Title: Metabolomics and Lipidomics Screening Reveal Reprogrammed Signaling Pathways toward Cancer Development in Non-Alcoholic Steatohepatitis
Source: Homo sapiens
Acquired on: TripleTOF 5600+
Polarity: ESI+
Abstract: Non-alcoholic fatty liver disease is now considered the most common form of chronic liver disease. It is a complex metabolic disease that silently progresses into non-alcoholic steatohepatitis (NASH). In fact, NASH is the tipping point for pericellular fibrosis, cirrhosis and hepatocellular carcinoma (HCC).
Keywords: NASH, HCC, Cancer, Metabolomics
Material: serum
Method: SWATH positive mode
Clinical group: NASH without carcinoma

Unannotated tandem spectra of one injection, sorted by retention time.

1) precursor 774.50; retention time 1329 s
184.073:337 185.077:84 737.453:105 738.456:60 756.554:50 758.568:999 759.574:680 760.581:456 761.589:181 762.589:60 766.573:73 768.576:53 770.518:71 771.510:51

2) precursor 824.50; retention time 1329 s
184.075:647 803.499:395 804.538:508 805.545:283 806.572:979 807.575:564 808.587:916 809.590:550 810.600:964 811.607:608 813.589:235 820.530:999 821.533:549 822.543:678

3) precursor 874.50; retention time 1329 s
603.531:292 604.529:171 851.551:999 852.547:612 853.559:356 854.553:350 855.554:207 856.563:194 857.560:170 858.580:203 866.580:198 870.609:921 871.615:515 872.567:482

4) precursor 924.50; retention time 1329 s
901.518:737 902.532:368 903.533:269 910.620:312 911.478:162 912.564:177 912.626:177 913.587:228 914.642:999 915.646:561 916.655:247 917.634:162 919.588:197 920.608:221

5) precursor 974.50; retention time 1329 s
505.331:440 507.282:718 523.253:541 533.368:525 953.603:703 955.624:999 956.580:477 956.692:463 957.630:380 958.674:661 959.637:394 963.621:425 965.542:422 970.614:452

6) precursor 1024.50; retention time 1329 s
503.308:266 521.418:304 537.411:295 557.369:314 559.379:363 561.402:744 577.383:999 578.397:362 599.368:283 1002.711:320 1008.619:275 1015.721:330 1021.710:333 1022.733:333

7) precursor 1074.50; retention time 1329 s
533.358:626 549.347:468 553.386:456 561.402:775 577.382:999 615.342:467 1054.685:448 1057.650:611 1062.611:541 1063.632:686 1064.704:645 1065.675:795 1067.645:833 1072.700:562

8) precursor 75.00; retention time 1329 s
50.016:33 51.022:53 52.028:29 53.003:146 53.039:83 53.997:40 56.051:28 59.050:999 60.045:202 61.031:93 65.038:65 69.045:131 70.065:119 72.080:116

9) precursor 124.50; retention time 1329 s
58.065:167 59.048:999 65.038:427 73.063:295 77.038:217 79.053:262 91.053:200 93.057:199 106.063:145 108.079:194 109.007:207 118.086:436 121.028:248 122.095:396

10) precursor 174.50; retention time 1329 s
57.068:95 73.063:96 79.053:112 91.052:127 93.064:115 102.089:144 131.083:99 149.022:317 152.142:94 158.096:132 158.153:999 159.155:95 161.131:98 170.094:141

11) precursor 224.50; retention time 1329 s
67.055:360 79.054:328 81.070:354 91.055:325 93.071:711 95.086:305 107.086:428 121.101:384 135.081:328 149.025:560 149.097:372 163.148:739 189.164:310 205.159:999

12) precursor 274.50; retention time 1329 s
57.070:84 67.054:110 81.070:131 95.086:124 149.024:999 150.027:162 158.155:112 205.086:63 245.227:70 251.201:87 256.300:59 263.239:80 270.280:599 271.285:171

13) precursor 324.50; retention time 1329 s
69.071:225 95.086:233 121.103:257 133.100:263 185.119:326 241.181:368 270.279:329 281.250:239 297.278:390 312.365:999 313.278:376 313.364:221 315.256:318 319.294:341

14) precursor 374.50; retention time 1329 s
81.070:263 95.084:305 121.101:261 149.022:749 247.241:288 265.252:391 319.298:584 336.324:475 337.315:313 339.288:666 354.334:999 357.292:665 363.298:748 372.349:449

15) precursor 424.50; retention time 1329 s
171.139:999 172.143:145 385.311:102 387.327:162 389.343:121 403.357:243 405.352:222 411.329:153 413.340:129 415.346:106 417.338:172 419.339:137 420.335:153 421.340:104

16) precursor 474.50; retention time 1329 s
223.170:821 279.233:613 403.358:609 415.359:541 417.370:730 429.340:682 431.356:999 433.368:678 447.349:852 449.362:562 457.365:650 463.371:684 465.363:637 467.375:653

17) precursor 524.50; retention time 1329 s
391.359:284 467.388:273 475.383:252 485.403:322 501.396:835 502.399:331 503.409:816 504.415:440 505.331:278 515.377:283 517.387:401 519.405:420 521.421:999 522.425:569

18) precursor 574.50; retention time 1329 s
279.233:189 521.420:398 522.427:185 551.371:331 553.388:546 554.390:243 555.391:246 557.365:389 558.371:170 559.385:473 560.387:189 561.410:999 562.414:403 563.426:251

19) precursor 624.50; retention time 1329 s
575.472:770 591.464:510 601.389:494 603.409:706 605.420:999 606.426:559 607.452:737 609.465:634 610.184:442 613.448:509 615.460:771 617.467:471 619.480:427 621.421:477

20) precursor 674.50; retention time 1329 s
650.447:466 651.457:999 652.459:371 653.445:372 659.425:299 661.413:409 662.417:222 663.434:522 664.449:323 665.434:405 666.440:213 669.399:240 671.413:221 672.522:270

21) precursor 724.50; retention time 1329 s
184.073:999 307.260:196 701.436:251 703.457:159 705.493:298 706.507:205 707.518:181 708.506:181 715.439:325 716.548:149 717.500:280 719.544:212 721.513:285 722.491:238

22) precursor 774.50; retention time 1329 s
184.073:344 185.077:73 737.455:88 738.454:50 756.549:46 757.564:45 758.568:999 759.573:684 760.581:455 761.587:175 762.591:56 766.574:77 767.567:41 770.514:48

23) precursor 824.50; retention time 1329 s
184.073:625 803.494:397 804.535:445 805.542:312 806.563:999 807.571:605 808.580:930 809.588:582 810.595:884 811.607:538 812.605:235 820.523:873 821.530:479 822.536:578

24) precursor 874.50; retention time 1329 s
603.536:257 850.602:151 851.549:999 852.546:517 853.551:390 854.552:290 855.549:133 856.569:151 857.554:147 859.585:206 866.566:161 870.613:866 871.611:548 872.580:301

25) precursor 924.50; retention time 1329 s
627.535:188 901.523:708 902.542:500 903.528:330 904.521:253 909.555:220 910.623:348 911.614:210 914.629:999 915.644:576 917.515:199 917.669:205 920.651:216 921.590:194

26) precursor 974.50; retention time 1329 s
503.314:740 507.302:696 523.267:999 525.290:770 527.307:634 539.424:577 543.282:580 545.240:738 561.417:670 954.618:604 955.647:792 957.636:684 959.664:666 965.501:583

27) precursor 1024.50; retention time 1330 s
537.417:358 540.427:357 549.352:342 557.359:423 561.416:999 577.380:952 599.370:337 1005.664:620 1008.627:383 1009.542:437 1010.593:383 1010.684:384 1017.593:332 1019.603:414

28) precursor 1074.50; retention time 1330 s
521.422:731 551.365:562 559.386:796 561.408:932 562.417:750 577.379:999 599.364:573 615.342:605 1051.708:560 1053.640:644 1054.703:546 1067.654:517 1068.646:500 1069.662:548

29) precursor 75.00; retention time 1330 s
53.003:174 53.039:132 55.053:58 57.036:40 58.066:66 59.050:999 60.045:224 60.081:36 61.032:127 65.039:76 69.044:180 70.065:67 72.043:33 73.062:33

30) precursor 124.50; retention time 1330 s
58.067:265 59.049:999 65.039:502 73.064:369 77.038:332 79.053:281 91.054:297 93.058:275 106.068:255 107.072:304 108.081:266 118.087:711 121.030:372 122.097:355

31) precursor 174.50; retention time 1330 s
55.055:100 79.054:83 81.069:95 91.053:103 93.061:176 102.091:180 133.103:89 135.105:147 149.022:266 152.145:135 158.099:133 158.153:999 159.158:98 170.096:82

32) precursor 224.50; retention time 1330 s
67.055:291 79.054:371 81.070:355 91.054:340 93.070:744 95.086:249 107.086:431 121.102:346 131.085:233 135.084:312 149.024:449 149.098:352 163.148:653 205.159:999

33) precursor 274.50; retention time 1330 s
57.069:91 67.054:107 81.069:134 95.084:110 121.100:66 135.116:80 149.023:999 150.026:119 158.154:132 251.200:82 256.298:77 263.238:73 270.279:621 271.282:175

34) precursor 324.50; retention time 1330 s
69.069:204 81.068:233 95.084:215 121.098:290 185.114:435 241.180:338 281.246:318 297.274:370 304.296:228 312.360:999 313.271:578 313.366:272 315.250:407 319.297:490

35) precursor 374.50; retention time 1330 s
81.069:368 121.100:372 149.022:915 247.243:473 265.252:766 319.299:677 336.326:493 337.318:423 339.287:813 354.336:999 357.294:759 361.274:461 363.305:899 372.345:811

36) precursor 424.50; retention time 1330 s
149.024:110 171.139:999 172.142:137 387.327:190 389.341:129 401.338:140 403.354:283 405.349:257 411.328:196 413.339:147 417.338:197 419.332:160 420.334:143 421.346:133

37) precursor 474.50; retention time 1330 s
223.170:879 279.233:660 403.359:740 415.359:563 417.371:732 429.339:599 431.356:946 433.369:839 447.351:999 449.364:686 457.368:675 463.368:803 465.365:698 467.377:663

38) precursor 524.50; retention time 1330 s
199.169:263 281.249:319 391.356:307 467.389:256 485.398:317 501.394:882 502.399:328 503.409:842 504.415:418 505.330:333 517.384:397 519.405:413 521.421:999 522.426:600

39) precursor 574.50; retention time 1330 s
239.164:175 279.231:203 503.410:200 521.420:503 522.422:227 551.370:304 553.385:538 554.389:223 555.409:181 557.361:372 559.382:485 561.409:999 562.414:380 563.424:231

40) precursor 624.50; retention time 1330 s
279.233:529 575.468:999 591.460:562 601.389:527 603.408:845 605.418:978 606.432:478 607.449:864 609.464:751 613.447:539 615.458:818 617.464:565 619.480:542 621.414:520

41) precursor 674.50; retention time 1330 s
650.445:378 651.455:999 652.460:447 653.443:318 659.426:299 661.402:475 663.431:571 664.442:280 665.435:356 666.455:236 667.449:278 669.395:251 671.414:318 672.519:261

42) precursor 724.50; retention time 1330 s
184.075:999 307.266:226 701.472:352 705.464:227 706.514:220 711.415:239 713.462:204 715.437:437 716.477:226 716.551:237 717.478:211 719.523:311 721.499:364 722.510:328

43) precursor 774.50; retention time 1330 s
184.073:312 185.077:97 737.454:108 738.452:53 758.566:999 759.571:672 760.579:462 761.585:191 762.588:50 766.561:73 767.562:47 768.582:50 770.523:52 771.522:49

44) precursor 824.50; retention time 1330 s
184.075:603 803.498:408 804.542:411 805.537:337 806.569:999 807.575:505 808.588:811 809.593:460 810.600:832 811.605:552 813.603:191 820.531:687 821.532:387 822.542:471

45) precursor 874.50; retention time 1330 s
603.531:226 604.542:119 850.553:146 851.544:999 852.548:577 853.556:346 854.540:247 855.549:180 856.557:122 857.522:121 859.566:115 870.609:561 871.606:336 872.553:257

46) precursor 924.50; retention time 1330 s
487.335:257 627.534:313 901.513:659 902.529:667 903.519:607 904.550:465 910.607:367 911.519:267 913.618:234 914.468:252 914.643:999 915.638:816 916.650:369 921.487:259

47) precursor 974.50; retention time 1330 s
487.335:400 503.308:544 507.285:421 523.267:358 954.647:484 955.632:654 958.661:999 959.646:482 963.646:390 964.544:392 964.635:330 968.611:390 969.622:614 970.618:643

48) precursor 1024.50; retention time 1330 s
521.415:530 561.406:551 577.373:999 581.258:541 1001.606:930 1004.685:446 1008.571:690 1011.587:850 1013.533:669 1015.590:539 1015.659:605 1018.606:492 1019.625:786 1020.632:447

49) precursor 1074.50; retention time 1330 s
533.385:704 539.432:579 553.358:999 561.409:676 577.379:967 578.386:718 615.339:931 637.314:767 1052.602:964 1055.711:584 1060.597:542 1064.590:495 1065.707:519 1067.642:521

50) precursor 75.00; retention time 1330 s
50.013:23 51.023:31 52.031:38 53.002:151 53.039:85 55.057:32 59.050:999 60.046:163 61.028:101 65.038:95 69.045:200 70.064:28 72.044:26 72.082:28

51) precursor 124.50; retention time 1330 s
59.050:999 65.039:602 73.065:290 77.038:311 79.050:200 91.053:414 106.065:266 107.073:237 108.080:302 109.012:203 118.087:523 120.082:213 121.029:405 122.097:392

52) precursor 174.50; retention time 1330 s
57.070:88 91.054:94 93.062:116 102.091:153 107.085:113 135.107:102 149.024:260 152.143:105 156.083:94 158.099:89 158.155:999 159.157:110 163.149:108 170.098:107

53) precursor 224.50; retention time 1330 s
67.054:512 79.055:480 81.070:482 91.054:460 93.070:861 95.086:435 107.086:540 121.101:450 135.080:364 149.024:502 149.097:360 163.148:831 205.160:999 207.173:351

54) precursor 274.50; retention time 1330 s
57.069:85 67.053:94 81.068:119 95.084:112 121.098:67 135.114:69 149.022:999 150.024:106 158.152:100 205.084:68 251.198:73 263.235:87 270.278:513 271.279:113

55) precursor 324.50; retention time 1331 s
81.069:231 95.084:246 121.099:252 139.111:234 185.115:388 241.178:445 270.277:348 281.247:221 297.278:327 304.300:218 312.362:999 313.271:566 315.247:369 319.293:245

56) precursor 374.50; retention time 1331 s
81.068:287 95.085:288 106.085:310 135.116:291 149.023:799 265.252:548 319.304:455 336.326:483 337.320:358 339.289:531 354.336:999 357.287:583 363.303:706 372.347:803

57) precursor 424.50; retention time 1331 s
149.022:120 171.138:999 172.139:164 385.309:114 387.326:216 389.340:118 401.339:129 403.355:291 405.348:242 411.325:179 413.338:153 417.335:169 419.338:132 421.339:139

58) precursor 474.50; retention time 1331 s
223.168:935 279.231:509 403.355:693 413.339:489 417.366:556 429.339:505 431.353:832 433.364:632 447.345:999 449.360:598 457.362:590 463.364:515 465.362:596 467.372:569

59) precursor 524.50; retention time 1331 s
199.168:325 281.245:347 391.355:303 467.386:301 485.396:345 501.392:899 502.396:364 503.404:769 504.411:431 505.328:352 517.385:334 519.400:397 521.418:999 522.421:581

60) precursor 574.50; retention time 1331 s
279.230:176 503.408:172 521.417:471 522.421:196 539.433:158 551.368:245 553.385:578 554.390:261 555.387:245 557.363:345 559.380:395 561.409:999 562.415:391 563.421:234

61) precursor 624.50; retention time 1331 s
575.469:713 591.463:496 601.390:523 603.404:724 605.416:999 606.427:466 607.449:721 609.463:652 610.187:443 611.444:497 613.438:447 615.460:723 619.485:507 621.413:535

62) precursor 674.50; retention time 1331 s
650.453:421 651.460:999 652.468:456 653.464:300 657.452:253 659.411:239 661.409:418 663.439:631 664.453:346 665.441:473 666.447:297 667.438:379 669.403:285 671.409:302

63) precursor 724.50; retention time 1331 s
184.071:999 307.261:248 701.423:283 702.503:279 703.447:239 705.462:223 706.521:172 707.477:224 715.442:445 716.447:238 716.540:183 718.514:234 721.491:365 722.510:180

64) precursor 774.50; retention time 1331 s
184.071:327 185.075:68 737.449:130 738.451:66 758.566:999 759.571:673 760.578:457 761.586:175 762.583:57 766.572:70 767.565:51 768.582:50 770.517:74 772.557:48

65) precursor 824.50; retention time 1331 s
184.073:626 803.498:410 804.537:497 805.560:369 806.572:999 807.574:575 808.587:919 809.592:502 810.604:859 811.614:530 812.618:303 820.529:970 821.532:584 822.545:628

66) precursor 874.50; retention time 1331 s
603.532:174 850.589:113 851.552:999 852.556:486 853.553:417 854.548:250 855.579:115 856.586:136 857.553:130 863.559:120 867.558:134 870.618:500 871.612:301 872.563:147

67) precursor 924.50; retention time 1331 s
503.308:186 627.532:204 901.515:999 902.520:217 903.527:527 904.508:179 904.583:163 908.544:158 911.573:267 914.635:765 915.638:329 916.638:279 917.586:236 920.453:197

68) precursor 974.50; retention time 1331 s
503.314:718 507.287:999 523.263:866 543.262:608 545.239:627 954.634:584 955.531:937 955.659:854 956.600:852 958.667:763 959.591:741 965.651:876 967.654:583 968.594:767

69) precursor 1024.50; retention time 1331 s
515.423:456 521.419:342 537.418:547 559.375:479 561.415:840 577.383:999 578.401:424 579.388:441 595.337:401 599.368:385 1003.683:376 1009.640:381 1010.699:499 1019.609:417

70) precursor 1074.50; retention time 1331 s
549.348:592 553.386:594 561.412:999 577.384:744 578.387:876 615.342:835 1052.629:506 1053.738:766 1055.619:507 1062.682:711 1063.678:513 1065.611:550 1068.653:587 1071.641:846

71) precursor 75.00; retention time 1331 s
51.023:46 52.023:38 53.001:137 53.038:94 55.054:33 58.865:44 59.048:999 60.044:213 61.027:113 65.039:76 67.054:35 69.044:163 70.064:58 72.044:38

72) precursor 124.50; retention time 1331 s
58.067:264 59.049:999 65.039:596 73.065:300 77.038:450 79.055:291 91.053:382 93.058:490 106.066:248 107.072:255 108.080:425 118.086:688 121.030:401 122.096:324

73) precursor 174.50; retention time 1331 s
89.058:75 91.052:86 93.061:128 102.090:125 133.097:89 135.106:153 149.023:212 152.144:139 158.099:111 158.153:999 159.157:123 163.149:86 170.095:112 172.107:84

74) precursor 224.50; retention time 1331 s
67.054:388 79.053:364 81.069:393 93.069:764 107.085:418 121.101:449 135.080:473 149.023:633 149.095:447 163.147:963 187.148:352 189.162:358 205.158:999 207.174:395

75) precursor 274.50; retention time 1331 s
57.069:103 67.053:125 81.068:172 95.084:151 109.100:76 121.100:86 135.115:79 149.022:999 150.025:98 158.153:87 251.199:92 263.234:126 270.277:553 271.281:116

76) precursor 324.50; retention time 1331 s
81.070:273 95.084:218 121.101:240 185.118:365 241.179:226 270.280:215 281.248:292 297.276:264 305.252:220 307.262:212 312.362:999 313.270:502 315.252:241 319.290:303

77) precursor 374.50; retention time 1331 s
81.069:141 95.085:142 106.086:170 149.024:999 167.036:138 265.251:188 319.301:164 336.327:168 337.310:190 339.290:331 354.335:366 357.299:356 363.308:294 372.347:463

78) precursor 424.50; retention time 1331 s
149.023:158 171.137:999 387.326:275 389.338:183 401.340:223 403.355:432 404.353:175 405.351:397 411.326:313 413.338:240 417.338:279 419.338:221 420.334:168 421.339:206

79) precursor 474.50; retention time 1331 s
223.169:999 279.230:522 403.355:848 417.368:531 421.365:479 429.338:474 431.351:767 433.365:633 447.347:988 449.361:593 457.365:559 463.358:495 465.363:561 467.371:541

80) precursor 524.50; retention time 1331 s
199.167:296 391.354:311 465.370:275 467.383:313 485.394:395 501.389:910 502.394:404 503.403:904 504.408:446 505.327:321 517.383:332 519.400:416 521.415:999 522.419:598

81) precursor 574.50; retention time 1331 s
279.230:212 503.409:221 521.420:579 522.425:275 539.436:167 551.373:210 553.387:619 554.391:259 555.395:229 557.363:373 559.383:419 561.410:999 562.414:350 563.424:252

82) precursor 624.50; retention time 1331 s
279.231:439 575.465:999 576.469:450 591.461:467 603.402:632 605.418:771 606.429:462 607.451:580 609.463:538 610.185:425 613.445:488 615.459:608 617.456:536 619.480:501

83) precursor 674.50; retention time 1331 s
650.450:443 651.460:999 652.465:421 653.459:348 657.421:211 659.441:233 661.420:379 662.425:199 663.445:559 664.458:290 665.440:388 666.456:248 667.451:248 669.395:227

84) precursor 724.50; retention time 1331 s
184.072:999 307.261:294 705.466:167 706.516:194 707.508:229 713.466:170 715.437:429 716.432:272 716.531:250 717.464:209 718.468:149 719.536:172 721.509:336 722.514:241

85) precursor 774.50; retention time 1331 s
184.072:309 185.075:70 737.451:96 738.451:57 756.548:43 757.556:45 758.567:999 759.572:676 760.580:470 761.587:179 762.583:45 766.574:68 770.524:59 771.518:44

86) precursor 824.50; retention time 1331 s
184.073:593 803.498:356 804.539:443 805.546:241 806.573:999 807.576:494 808.586:798 809.594:501 810.603:772 811.605:408 812.625:207 820.531:776 821.531:403 822.543:570

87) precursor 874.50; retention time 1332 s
603.538:164 850.582:106 851.556:999 852.560:470 853.555:355 854.548:151 855.574:120 856.573:122 857.566:165 869.560:101 870.538:118 870.616:347 871.612:277 872.562:245

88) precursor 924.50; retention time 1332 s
900.635:192 901.514:999 902.523:608 903.519:336 903.604:176 904.563:267 907.509:177 909.565:199 910.620:326 911.611:220 913.565:204 914.643:509 915.621:322 916.645:193

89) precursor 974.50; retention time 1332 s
487.334:489 488.338:576 489.354:527 503.305:520 507.309:997 515.337:450 523.249:624 525.285:572 531.336:679 953.627:540 954.622:999 955.632:661 958.641:841 970.698:599

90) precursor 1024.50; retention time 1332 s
487.337:336 521.423:586 533.369:352 549.353:335 557.351:379 559.395:535 561.414:537 562.420:464 576.386:346 577.386:999 597.332:382 599.367:534 1009.675:375 1013.590:472

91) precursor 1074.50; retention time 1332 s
557.366:773 561.408:999 577.380:643 599.379:639 615.341:828 617.346:596 1055.827:604 1057.675:673 1063.615:588 1064.666:719 1065.653:697 1067.641:635 1067.753:871 1068.791:654
